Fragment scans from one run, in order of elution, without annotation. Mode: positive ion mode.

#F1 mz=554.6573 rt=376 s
133.085; 100
177.113; 45
554.659; 15
221.138; 13
239.149; 8
131.070; 7
283.175; 7
327.202; 7
155.098; 6
195.122; 6
415.253; 6
175.097; 6
371.227; 6
113.059; 5
459.280; 5
265.165; 5
157.086; 5
178.115; 4

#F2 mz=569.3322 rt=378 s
133.085; 100
177.112; 42
569.333; 19
221.138; 12
407.182; 10
239.149; 7
131.070; 7
371.228; 6
283.175; 6
415.254; 6
134.089; 6
155.098; 6
113.059; 5
175.096; 5
178.115; 5
459.281; 5
111.043; 5
95.047; 4

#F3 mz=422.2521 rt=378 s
398.254; 100
422.255; 99
398.755; 45
149.023; 28
250.143; 27
305.213; 23
404.255; 16
232.132; 14
407.183; 13
399.253; 13
118.068; 8
150.091; 8
188.072; 8
404.754; 8
159.091; 7
333.211; 7
205.097; 7
127.148; 7

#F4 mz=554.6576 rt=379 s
133.085; 100
177.113; 44
221.138; 13
554.657; 12
283.176; 10
195.123; 8
371.226; 8
327.201; 8
415.255; 6
113.060; 6
379.248; 6
131.070; 6
178.116; 6
155.069; 6
239.151; 5
459.283; 5
552.268; 5
175.097; 5

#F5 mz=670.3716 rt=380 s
133.085; 100
670.375; 70
177.112; 48
124.080; 25
221.139; 21
155.099; 21
102.066; 19
146.093; 13
199.125; 13
243.151; 12
265.166; 10
131.069; 8
144.076; 6
668.389; 6
134.088; 5
113.059; 5
188.103; 5
166.091; 5

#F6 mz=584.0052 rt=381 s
133.085; 100
177.112; 45
221.139; 12
584.012; 11
415.255; 9
283.176; 9
371.230; 7
175.097; 6
155.098; 6
131.070; 6
327.200; 6
239.149; 5
134.089; 5
265.165; 5
503.306; 5
178.116; 5
155.069; 5
219.125; 4

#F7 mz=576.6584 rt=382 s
133.085; 100
177.112; 57
576.658; 22
371.229; 12
481.260; 12
146.094; 11
134.090; 11
320.189; 10
221.139; 10
379.747; 10
327.199; 10
449.196; 8
175.095; 8
525.288; 8
144.078; 8
131.069; 8
219.123; 8
415.259; 7

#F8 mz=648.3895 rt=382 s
133.085; 100
413.278; 88
413.778; 62
177.112; 39
449.189; 31
131.069; 19
221.141; 18
485.696; 18
412.326; 17
175.095; 17
166.091; 16
102.066; 16
525.285; 15
265.164; 14
605.994; 13
349.182; 12
645.708; 11
642.687; 11

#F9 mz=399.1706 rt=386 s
325.173; 100
133.060; 52
183.994; 31
165.982; 30
183.083; 17
395.159; 15
397.222; 15
312.111; 14
331.130; 14
326.175; 14
185.000; 13
100.109; 13
241.191; 12
332.128; 12
148.096; 11
156.099; 11
232.110; 11
352.165; 11

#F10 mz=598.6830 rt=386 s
303.192; 100
133.085; 95
352.175; 73
177.112; 42
353.179; 21
133.060; 18
286.166; 16
598.689; 14
444.270; 14
175.097; 11
113.058; 11
371.227; 9
144.077; 9
239.149; 9
459.280; 8
178.115; 8
283.173; 8
217.125; 8

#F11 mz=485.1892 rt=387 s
133.086; 100
124.080; 43
144.076; 35
271.133; 34
102.066; 31
303.192; 27
177.113; 26
133.060; 26
166.090; 22
146.093; 20
155.099; 20
199.125; 18
188.104; 17
286.165; 12
221.138; 11
168.108; 10
265.164; 9
254.141; 7

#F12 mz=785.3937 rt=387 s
488.200; 100
303.193; 21
133.085; 19
177.112; 13
286.164; 8
489.201; 8
487.187; 8
133.059; 8
779.428; 7
465.193; 6
144.077; 6
155.071; 6
479.221; 5
328.696; 5
183.146; 5
150.060; 5
181.055; 5
113.059; 4

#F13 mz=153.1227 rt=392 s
105.069; 100
103.054; 98
115.053; 29
105.043; 23
104.057; 12
116.056; 8
95.047; 8
102.046; 6
133.066; 6

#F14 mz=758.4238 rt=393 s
133.085; 100
177.113; 46
221.138; 26
449.192; 25
467.201; 23
265.165; 22
155.099; 21
124.079; 21
199.126; 20
146.093; 18
188.102; 17
521.281; 14
134.089; 13
379.239; 13
491.284; 12
243.152; 12
490.281; 12
441.270; 11

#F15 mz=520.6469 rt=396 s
133.085; 100
177.112; 82
155.099; 44
124.080; 40
221.139; 36
146.093; 33
199.125; 27
102.066; 23
243.152; 19
349.204; 13
265.166; 11
441.300; 11
131.071; 8
518.762; 8
123.060; 8
168.106; 7
175.096; 7
490.277; 6

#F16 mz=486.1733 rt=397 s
486.176; 100
449.193; 28
330.131; 23
471.173; 8
429.164; 7
126.101; 7
250.143; 7
212.053; 7
450.197; 7
430.146; 6
467.201; 6
215.106; 5
232.132; 5
272.127; 5
412.135; 4
390.153; 4
349.204; 4
217.084; 3

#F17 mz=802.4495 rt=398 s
489.184; 100
133.086; 88
449.192; 29
572.814; 22
802.448; 22
177.111; 20
490.185; 18
467.203; 16
124.080; 12
221.141; 12
265.165; 11
379.246; 10
131.073; 9
327.202; 9
309.190; 9
199.124; 8
146.093; 8
155.099; 7

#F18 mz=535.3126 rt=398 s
133.085; 100
177.112; 70
199.125; 36
102.066; 30
124.079; 30
155.098; 27
221.138; 27
146.094; 22
243.150; 19
265.165; 13
168.107; 10
449.192; 7
117.091; 7
134.090; 5
309.188; 5
287.177; 5
503.105; 5
131.071; 4

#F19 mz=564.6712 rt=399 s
133.085; 100
177.112; 76
155.098; 48
124.080; 38
221.139; 37
199.126; 35
102.066; 32
243.152; 23
146.093; 20
265.165; 16
168.107; 11
166.090; 8
309.192; 7
190.120; 7
188.103; 6
134.089; 6
131.070; 6
287.179; 6

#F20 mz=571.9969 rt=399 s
133.085; 100
177.112; 57
166.090; 48
144.077; 45
221.138; 38
188.103; 37
232.129; 27
124.080; 25
155.099; 25
210.116; 25
199.125; 22
102.067; 21
254.142; 18
243.151; 16
146.093; 15
265.165; 14
276.156; 9
168.107; 9

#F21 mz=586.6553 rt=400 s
586.659; 100
133.085; 54
166.090; 36
177.112; 34
144.076; 30
188.103; 25
210.116; 19
221.139; 16
124.080; 15
585.005; 15
232.129; 15
155.099; 14
102.067; 12
254.144; 11
146.093; 11
584.655; 9
199.124; 9
276.156; 8

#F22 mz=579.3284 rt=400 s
133.085; 100
177.112; 67
155.099; 48
221.139; 41
124.080; 38
102.066; 33
199.125; 33
146.093; 24
243.152; 23
265.165; 16
168.107; 11
188.103; 11
144.077; 10
166.090; 10
117.090; 7
309.190; 7
134.089; 7
579.331; 6

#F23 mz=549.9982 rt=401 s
133.085; 100
177.112; 97
155.098; 57
199.126; 35
124.079; 32
146.093; 26
243.151; 24
221.139; 23
265.163; 21
102.067; 16
309.190; 11
547.202; 11
168.108; 10
188.104; 10
175.093; 8
232.130; 8
550.001; 8
547.281; 8

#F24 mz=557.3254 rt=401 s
133.085; 100
221.138; 48
177.111; 35
155.098; 32
124.079; 27
166.090; 27
102.067; 26
379.246; 23
145.073; 18
199.124; 17
232.132; 17
146.095; 16
144.075; 15
276.155; 13
188.102; 12
554.169; 12
254.141; 11
265.166; 10

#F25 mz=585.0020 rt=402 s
133.085; 100
177.112; 62
188.103; 45
166.090; 39
144.077; 36
124.080; 36
221.138; 30
155.098; 28
102.066; 26
210.116; 22
146.094; 20
254.143; 18
232.129; 18
199.125; 17
265.164; 14
243.148; 12
276.154; 11
168.107; 10

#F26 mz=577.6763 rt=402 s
133.085; 100
177.112; 74
221.138; 46
155.098; 44
199.125; 39
124.080; 38
102.066; 30
146.093; 23
243.152; 23
265.164; 18
168.107; 10
309.189; 8
190.120; 7
117.090; 7
131.069; 6
287.178; 6
134.089; 6
175.096; 6

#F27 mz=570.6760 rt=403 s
133.085; 100
177.112; 71
124.080; 39
221.139; 38
144.076; 32
188.104; 32
435.253; 27
146.093; 27
199.125; 25
168.107; 23
166.090; 20
102.066; 20
155.100; 20
210.116; 17
243.152; 17
309.191; 16
232.132; 15
563.806; 14

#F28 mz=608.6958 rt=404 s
133.085; 100
177.112; 68
155.099; 40
124.080; 38
221.139; 34
199.125; 28
102.066; 27
243.151; 19
146.093; 18
265.165; 17
144.077; 12
166.090; 11
168.107; 10
210.116; 9
188.103; 8
117.090; 8
131.069; 7
309.191; 6

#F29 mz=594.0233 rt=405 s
133.085; 100
177.112; 81
221.139; 50
124.080; 43
155.099; 43
102.067; 43
199.126; 32
243.152; 25
326.156; 24
265.165; 23
146.093; 22
168.107; 13
309.191; 8
178.116; 8
117.091; 7
175.096; 7
190.120; 7
134.089; 6

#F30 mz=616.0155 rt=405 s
133.085; 100
177.112; 59
616.012; 54
144.076; 41
188.103; 40
166.090; 40
221.138; 30
232.129; 25
124.080; 25
210.116; 24
102.066; 21
199.125; 20
155.099; 18
243.150; 16
254.143; 16
146.094; 13
265.164; 13
276.156; 13

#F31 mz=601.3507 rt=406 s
133.085; 100
177.112; 75
166.091; 49
221.137; 37
144.077; 31
124.079; 29
146.093; 27
287.126; 26
102.066; 24
210.116; 22
188.104; 22
155.099; 22
232.131; 19
265.162; 17
199.126; 16
243.150; 16
304.175; 14
103.038; 14

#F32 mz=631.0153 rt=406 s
631.020; 100
133.085; 98
326.158; 62
177.112; 61
144.077; 59
188.103; 57
166.090; 51
221.138; 38
210.116; 35
232.130; 25
146.093; 25
155.098; 25
124.080; 23
254.143; 22
629.032; 21
102.067; 20
199.124; 20
265.165; 19

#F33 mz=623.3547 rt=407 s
133.085; 100
177.112; 72
155.099; 41
221.139; 39
124.080; 33
199.126; 30
102.066; 24
243.151; 21
146.093; 21
265.165; 14
168.107; 12
166.090; 9
188.103; 9
117.090; 8
309.191; 8
131.070; 8
144.076; 7
134.088; 6

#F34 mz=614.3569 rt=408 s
133.086; 100
177.111; 63
124.080; 31
166.090; 29
144.076; 29
188.104; 29
155.099; 26
146.093; 22
221.139; 22
210.115; 21
102.066; 21
199.124; 18
232.131; 17
265.167; 13
168.108; 13
243.149; 12
117.090; 12
614.357; 11

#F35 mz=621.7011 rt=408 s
133.085; 100
177.112; 79
155.099; 44
221.139; 36
243.151; 30
124.080; 29
199.125; 28
102.066; 26
146.093; 21
265.165; 15
168.107; 13
309.191; 7
117.090; 6
131.069; 6
190.120; 5
111.072; 5
166.090; 5
287.178; 5

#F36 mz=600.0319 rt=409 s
157.064; 100
102.067; 70
133.086; 60
417.183; 48
287.125; 37
177.111; 35
144.076; 31
146.093; 30
100.111; 29
261.129; 28
337.166; 24
254.139; 19
418.187; 19
529.792; 18
336.121; 17
499.527; 17
155.098; 16
472.261; 16

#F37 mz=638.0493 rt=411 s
133.085; 100
177.112; 78
221.139; 48
199.125; 41
124.080; 41
155.099; 38
102.066; 28
146.094; 27
243.152; 27
265.165; 18
168.108; 12
166.090; 9
309.191; 9
117.090; 9
190.120; 8
175.097; 7
131.070; 7
178.116; 7

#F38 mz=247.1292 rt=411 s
117.068; 100
98.983; 45
95.084; 41
115.054; 36
154.075; 34
129.068; 33
141.069; 33
120.081; 28
109.102; 27
105.069; 26
105.033; 26
98.059; 24
134.044; 21
155.084; 20
132.100; 20
145.068; 18
128.061; 17
149.075; 17

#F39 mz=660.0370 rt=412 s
133.085; 100
177.113; 68
166.090; 52
188.103; 40
144.077; 37
660.039; 36
221.139; 32
254.143; 27
155.098; 25
210.116; 23
102.066; 22
232.129; 22
449.192; 19
124.080; 18
199.126; 17
146.093; 16
168.107; 12
243.149; 12

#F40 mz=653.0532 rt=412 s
133.085; 100
177.112; 71
221.139; 54
155.098; 40
124.080; 36
199.125; 35
265.165; 32
243.151; 27
146.093; 27
102.067; 21
168.106; 12
309.191; 9
131.069; 9
166.090; 9
188.104; 8
117.090; 8
287.177; 7
190.119; 6

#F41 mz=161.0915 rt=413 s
117.069; 100
115.053; 73
144.079; 45
106.990; 32
117.055; 30
128.062; 30
100.940; 26
144.097; 23
143.072; 17
117.976; 16
97.968; 15
110.044; 14
116.059; 14
130.062; 14
155.061; 14
144.042; 14
110.103; 13
131.004; 13

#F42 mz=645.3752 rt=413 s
133.085; 100
177.112; 75
124.080; 46
449.188; 40
188.102; 36
102.066; 30
450.198; 26
645.367; 24
166.090; 24
221.140; 23
155.099; 22
210.118; 21
146.093; 21
144.076; 19
123.058; 18
287.177; 18
232.126; 15
207.104; 15

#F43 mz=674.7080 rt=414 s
133.085; 100
177.113; 56
166.090; 39
674.714; 36
188.103; 35
144.076; 34
254.143; 31
221.139; 28
210.117; 27
232.130; 22
124.081; 21
199.124; 20
155.097; 19
102.066; 19
265.166; 17
146.093; 16
276.156; 14
117.090; 14

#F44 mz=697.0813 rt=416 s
133.085; 100
177.112; 77
221.139; 39
155.098; 35
124.080; 34
199.126; 33
146.093; 27
102.067; 22
243.151; 21
265.165; 18
168.107; 13
117.090; 11
166.090; 10
188.104; 10
144.076; 9
309.190; 9
210.116; 7
254.142; 6

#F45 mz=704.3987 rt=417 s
133.085; 100
177.112; 57
188.103; 51
166.090; 50
704.398; 46
144.077; 34
221.138; 31
232.130; 30
210.116; 28
287.130; 22
124.079; 22
146.093; 20
254.143; 19
265.165; 17
155.099; 16
276.156; 14
199.125; 14
102.067; 13

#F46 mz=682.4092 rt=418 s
133.085; 100
267.138; 57
177.112; 51
221.139; 33
155.099; 26
102.066; 21
146.093; 19
199.125; 19
124.079; 18
243.150; 14
117.089; 14
416.187; 13
326.244; 12
144.077; 12
265.164; 11
111.072; 11
340.259; 10
225.090; 9

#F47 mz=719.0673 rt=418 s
133.085; 100
177.112; 70
719.074; 61
188.103; 46
144.077; 43
166.091; 41
221.138; 39
155.099; 31
124.080; 31
232.129; 24
210.116; 22
102.066; 21
254.143; 21
146.093; 20
265.165; 15
243.150; 14
287.168; 13
199.125; 12

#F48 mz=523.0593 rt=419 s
133.085; 100
177.112; 70
124.080; 53
521.298; 49
102.066; 42
155.098; 41
199.125; 39
146.093; 32
221.139; 25
168.107; 22
243.152; 21
265.165; 15
131.069; 9
190.120; 8
166.090; 7
309.191; 6
134.088; 6
423.264; 6

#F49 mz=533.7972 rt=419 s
133.085; 100
177.112; 71
124.080; 56
102.066; 55
155.099; 41
221.138; 40
146.093; 35
199.125; 28
168.107; 15
243.152; 14
265.166; 12
359.225; 11
285.188; 11
190.120; 10
309.191; 8
166.090; 7
134.089; 7
531.238; 6

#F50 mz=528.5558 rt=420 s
133.085; 100
124.080; 64
177.112; 63
155.098; 47
102.066; 42
285.189; 41
146.093; 39
359.224; 37
221.139; 35
199.125; 28
166.090; 17
326.244; 17
168.106; 15
144.077; 15
243.151; 13
266.172; 12
379.245; 9
287.129; 9

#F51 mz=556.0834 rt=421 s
133.085; 100
177.112; 68
124.080; 53
155.098; 47
102.067; 41
221.138; 35
146.093; 34
199.125; 26
168.107; 17
243.151; 15
265.164; 15
166.090; 9
190.119; 7
144.076; 7
117.090; 7
309.190; 5
188.102; 5
131.070; 5

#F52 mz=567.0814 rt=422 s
133.085; 100
177.112; 66
124.080; 49
102.066; 40
155.099; 38
146.093; 36
221.138; 35
199.125; 30
168.107; 17
265.165; 17
243.152; 16
144.076; 8
188.103; 7
166.090; 7
190.121; 7
117.090; 6
309.190; 6
131.070; 6

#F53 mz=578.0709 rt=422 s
133.085; 100
177.112; 68
124.080; 50
102.066; 44
155.099; 40
146.093; 38
221.138; 36
199.125; 27
168.107; 17
243.151; 16
265.165; 15
144.076; 12
166.090; 11
188.103; 10
190.120; 8
117.090; 8
210.116; 7
309.191; 7

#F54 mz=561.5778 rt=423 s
133.085; 100
177.112; 72
124.080; 43
155.098; 39
102.067; 36
199.126; 32
146.094; 29
221.138; 27
166.090; 24
168.108; 21
144.076; 17
210.116; 16
243.152; 14
265.165; 12
190.120; 10
254.143; 10
188.103; 9
117.090; 8

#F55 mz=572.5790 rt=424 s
133.085; 100
177.112; 71
124.080; 48
146.093; 45
221.139; 40
199.125; 39
102.066; 39
155.099; 35
166.090; 28
243.151; 21
188.103; 21
144.077; 20
168.107; 16
210.116; 15
418.186; 12
265.166; 11
190.119; 10
232.130; 10

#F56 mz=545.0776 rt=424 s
133.085; 100
177.113; 65
155.099; 60
102.067; 50
124.080; 47
146.093; 46
199.127; 24
117.091; 22
265.166; 22
221.137; 22
168.107; 18
188.104; 17
144.076; 16
210.117; 15
418.189; 14
190.122; 13
254.141; 11
134.089; 11

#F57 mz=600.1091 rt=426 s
133.085; 100
177.112; 66
124.080; 46
155.099; 41
102.066; 38
221.138; 36
146.093; 31
199.125; 29
243.152; 18
265.165; 16
168.107; 15
166.090; 11
144.076; 9
188.103; 8
190.120; 7
309.190; 7
117.090; 7
212.133; 5

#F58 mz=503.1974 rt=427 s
503.200; 100
287.204; 67
133.085; 39
102.066; 28
124.080; 22
144.077; 17
177.112; 15
288.208; 13
441.206; 11
361.242; 11
166.090; 9
146.094; 8
120.080; 8
259.210; 6
330.131; 6
188.104; 5
233.165; 5
155.098; 5

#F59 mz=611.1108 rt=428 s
133.085; 100
177.112; 72
124.080; 44
102.066; 37
221.138; 37
146.093; 36
155.099; 35
199.126; 35
243.152; 19
168.107; 17
265.165; 16
166.091; 13
188.103; 9
144.076; 9
190.120; 8
309.193; 7
117.091; 7
232.130; 6

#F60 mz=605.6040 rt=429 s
133.085; 100
177.112; 93
124.080; 50
155.099; 46
102.066; 45
146.093; 42
221.139; 34
166.090; 27
188.104; 25
199.125; 24
168.107; 21
243.151; 20
265.164; 14
144.077; 14
232.129; 13
131.070; 10
210.116; 10
254.142; 10

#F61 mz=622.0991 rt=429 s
133.085; 100
177.112; 71
124.080; 45
102.066; 42
155.099; 41
221.138; 40
199.125; 33
146.093; 29
265.165; 22
168.107; 21
243.151; 20
190.120; 11
166.090; 10
144.077; 8
188.103; 8
117.090; 7
309.191; 7
131.070; 7

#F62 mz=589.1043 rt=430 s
133.085; 100
177.113; 61
124.080; 57
155.099; 40
146.094; 27
102.067; 27
221.140; 23
117.090; 22
199.126; 19
243.151; 17
265.163; 17
188.103; 16
168.106; 15
144.077; 12
166.088; 12
586.334; 11
232.128; 11
275.168; 10

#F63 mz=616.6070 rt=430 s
177.112; 100
133.086; 89
124.080; 66
146.093; 38
102.067; 38
221.139; 36
144.076; 31
199.125; 30
155.099; 26
168.107; 25
243.152; 22
210.117; 21
188.103; 20
166.090; 16
265.163; 15
190.120; 13
232.129; 13
297.150; 13

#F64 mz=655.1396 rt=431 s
133.085; 100
177.112; 82
124.080; 47
155.099; 43
221.138; 41
102.066; 38
199.125; 32
146.093; 32
243.151; 21
265.165; 20
168.107; 19
188.103; 16
144.076; 15
166.090; 14
117.090; 12
190.120; 11
232.130; 10
210.116; 10

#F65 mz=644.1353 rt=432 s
133.085; 100
177.112; 73
124.080; 51
221.138; 41
102.066; 38
146.093; 37
155.099; 31
199.126; 26
265.165; 21
168.107; 16
243.151; 15
188.103; 12
190.120; 11
166.090; 11
117.090; 8
175.097; 8
210.116; 7
144.076; 7

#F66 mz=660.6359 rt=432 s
133.085; 100
177.112; 72
124.080; 42
155.099; 37
221.138; 34
166.090; 31
146.093; 31
144.076; 29
199.125; 29
102.067; 28
188.103; 27
243.152; 19
265.166; 16
210.117; 16
168.108; 15
232.129; 15
254.143; 12
190.120; 10

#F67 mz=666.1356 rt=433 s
133.085; 100
177.112; 71
124.080; 39
221.139; 37
102.066; 36
146.093; 34
155.098; 31
199.125; 29
168.107; 19
265.165; 18
166.090; 17
243.152; 17
144.076; 14
188.103; 12
117.091; 10
190.121; 10
309.190; 9
131.070; 7

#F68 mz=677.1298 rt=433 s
133.085; 100
177.112; 69
124.080; 39
221.138; 34
102.067; 32
155.099; 31
146.093; 30
199.126; 25
243.151; 21
265.165; 17
168.106; 17
166.090; 15
188.103; 14
210.117; 12
144.076; 11
117.090; 11
309.192; 10
677.131; 9

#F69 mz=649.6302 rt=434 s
133.085; 100
177.112; 69
339.048; 64
102.067; 47
124.080; 44
146.093; 36
155.099; 32
144.076; 31
199.125; 29
166.090; 23
221.139; 23
243.152; 20
265.164; 20
188.104; 16
232.131; 16
254.143; 15
168.108; 15
117.089; 14

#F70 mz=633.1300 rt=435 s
133.085; 100
177.112; 72
146.093; 27
199.125; 26
102.066; 25
155.099; 25
124.080; 25
221.138; 23
348.220; 22
144.076; 17
188.103; 16
265.165; 16
254.141; 13
168.107; 13
190.120; 12
210.116; 12
232.128; 11
134.087; 8

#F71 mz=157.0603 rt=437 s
128.061; 100
127.054; 20
129.068; 18
155.060; 18
102.046; 8
115.054; 4

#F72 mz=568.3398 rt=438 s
133.085; 100
177.112; 69
124.080; 55
102.066; 47
146.093; 38
155.099; 35
221.139; 30
199.125; 28
168.107; 21
265.165; 13
243.151; 12
144.076; 11
166.090; 11
188.103; 10
190.120; 10
309.191; 7
566.314; 6
131.070; 6

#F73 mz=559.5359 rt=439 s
133.085; 100
177.112; 64
124.080; 53
102.066; 46
146.093; 44
155.099; 42
199.125; 28
221.138; 28
166.090; 18
188.103; 18
144.076; 16
168.107; 14
243.151; 11
210.117; 10
232.129; 10
265.164; 9
309.191; 9
131.070; 7

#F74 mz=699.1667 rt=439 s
133.085; 100
177.112; 83
221.139; 54
102.066; 43
168.107; 38
124.079; 37
146.093; 35
188.103; 32
265.164; 30
166.091; 26
199.125; 25
155.099; 21
144.076; 19
210.118; 16
309.192; 15
190.119; 15
243.150; 15
232.128; 13

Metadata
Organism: Photorhabdus or Xenorhabdus
Instrument: impact
Study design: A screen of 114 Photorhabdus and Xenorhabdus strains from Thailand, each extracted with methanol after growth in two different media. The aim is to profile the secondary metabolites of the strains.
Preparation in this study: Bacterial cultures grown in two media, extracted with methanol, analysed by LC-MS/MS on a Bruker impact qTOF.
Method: Bruker impact qTOF LC-MS/MS
Material: bacterial culture extract
Extract: methanol
Project: PhotoXeno Thai screen
